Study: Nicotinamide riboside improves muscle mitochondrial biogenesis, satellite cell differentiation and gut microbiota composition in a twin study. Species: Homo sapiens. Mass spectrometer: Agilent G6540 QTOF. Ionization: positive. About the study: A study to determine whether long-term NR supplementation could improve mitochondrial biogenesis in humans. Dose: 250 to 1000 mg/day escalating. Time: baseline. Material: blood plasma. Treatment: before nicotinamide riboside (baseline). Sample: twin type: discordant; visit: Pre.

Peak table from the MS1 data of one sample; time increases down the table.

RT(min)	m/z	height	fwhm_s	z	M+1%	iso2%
2.65	226.127	5.5e2	4	-	-	-
2.65	196.143	3.9e2	8	-	-	-
2.66	391.342	6.9e2	20	-	-	-
2.66	702.534	6.7e2	19	-	-	-
2.66	142.097	5.0e2	15	-	-	-
2.66	153.103	3.9e2	7	-	-	-
2.67	276.195	1.3e3	10	-	-	-
2.67	209.103	1.1e3	5	-	-	-
2.67	145.985	7.7e2	16	-	-	-
2.67	170.128	4.3e2	6	-	-	-
2.68	299.138	9.2e2	6	-	-	-
2.68	364.307	5.4e2	7	-	-	-
2.68	156.113	5.0e2	20	-	-	-
2.68	665.460	4.5e2	12	-	-	-
2.68	514.417	4.1e2	7	-	-	-
2.68	146.117	4.0e2	6	-	-	-
2.69	226.180	9.5e2	8	-	-	-
2.69	168.123	8.7e2	4	-	-	-
2.69	369.346	4.0e2	4	-	-	-
2.69	429.338	3.8e2	7	-	-	-
2.70	408.330	5.6e2	12	-	-	-
2.70	257.221	5.0e2	4	-	-	-
2.70	675.676	4.7e2	12	-	-	-
2.71	285.298	7.6e2	43	-	-	-
2.71	115.086	4.1e2	10	-	-	-
2.71	172.096	3.9e2	6	-	-	-
2.72	109.076	6.4e2	10	-	-	-
2.72	385.349	5.6e2	21	-	-	-
2.72	472.374	4.1e2	5	-	-	-
2.72	100.112	4.0e2	5	-	-	-
2.72	80.948	3.9e2	13	-	-	-
2.73	319.282	5.5e2	9	-	-	-
2.73	193.143	4.3e2	6	-	-	-
2.73	682.356	4.2e2	5	-	-	-
2.73	236.940	4.0e2	5	-	-	-
2.73	111.091	3.9e2	21	-	-	-
2.73	251.185	3.9e2	4	-	-	-
2.73	484.340	3.8e2	6	-	-	-
2.74	391.284	8.2e2	7	-	-	-
2.74	285.297	6.2e2	6	-	-	-
2.74	234.221	6.0e2	37	-	-	-
2.74	195.148	4.9e2	8	-	-	-
2.74	660.373	4.4e2	6	-	-	-
2.74	199.182	4.1e2	6	-	-	-
2.74	572.462	3.7e2	4	-	-	-
2.75	312.157	5.2e2	14	-	-	-
2.75	290.281	3.9e2	7	-	-	-
2.76	174.125	6.7e2	6	-	-	-
2.76	601.471	5.2e2	27	-	-	-
2.76	150.127	3.9e2	7	-	-	-
2.76	309.297	3.9e2	7	-	-	-
2.77	224.128	1.3e3	3	-	-	-
2.77	584.472	1.2e3	153	-	-	-
2.77	229.198	5.3e2	10	-	-	-
2.77	354.341	3.7e2	6	-	-	-
2.78	490.206	7.6e2	3	-	-	-
2.78	318.191	6.9e2	5	-	-	-
2.78	628.498	6.4e2	13	-	-	-
2.78	428.340	6.2e2	7	-	-	-
2.78	274.014	5.5e2	12	-	-	-
2.78	392.289	4.9e2	5	-	-	-
2.78	250.177	4.9e2	6	-	-	-
2.78	234.095	4.7e2	10	-	-	-
2.78	334.138	3.9e2	21	-	-	-
2.79	395.356	1.4e3	42	-	-	-
2.79	664.456	1.3e3	24	-	-	-
2.79	144.102	4.1e2	10	-	-	-
2.80	105.954	1.6e3	103	-	-	-
2.80	651.535	6.2e2	4	-	-	-
2.80	162.127	5.1e2	26	-	-	-
2.80	356.078	3.7e2	13	-	-	-
2.81	158.117	1.5e3	5	1	16	-
2.81	164.128	7.8e2	4	-	-	-
2.81	155.117	6.3e2	9	-	-	-
2.81	528.436	4.4e2	6	-	-	-
2.81	288.230	4.3e2	10	-	-	-
2.82	139.050	6.6e2	12	-	-	-
2.82	440.381	6.6e2	12	-	-	-
2.82	932.531	4.7e2	6	-	-	-
2.82	146.117	3.7e2	13	-	-	-
2.83	289.291	5.3e2	4	-	-	-
2.83	454.375	5.0e2	6	-	-	-
2.83	242.224	4.1e2	4	-	-	-
2.83	214.180	3.8e2	12	-	-	-
2.84	887.562	1.1e3	5	1	34	-
2.84	114.055	6.9e2	2	-	-	-
2.84	538.538	5.5e2	57	-	-	-
2.84	410.345	3.9e2	9	-	-	-
2.85	931.527	6.8e2	6	-	-	-
2.85	365.343	5.1e2	16	-	-	-
2.85	198.158	4.1e2	9	-	-	-
2.85	107.070	3.9e2	10	-	-	-
2.85	255.207	3.7e2	10	-	-	-
2.86	644.494	9.0e2	6	-	-	-
2.86	907.525	6.2e2	5	-	-	-
2.86	625.519	5.1e2	8	-	-	-
2.87	180.101	1.1e3	4	-	-	-
2.87	351.330	7.1e2	38	-	-	-
2.87	322.286	6.6e2	10	-	-	-
2.87	158.964	6.3e2	6	-	-	-
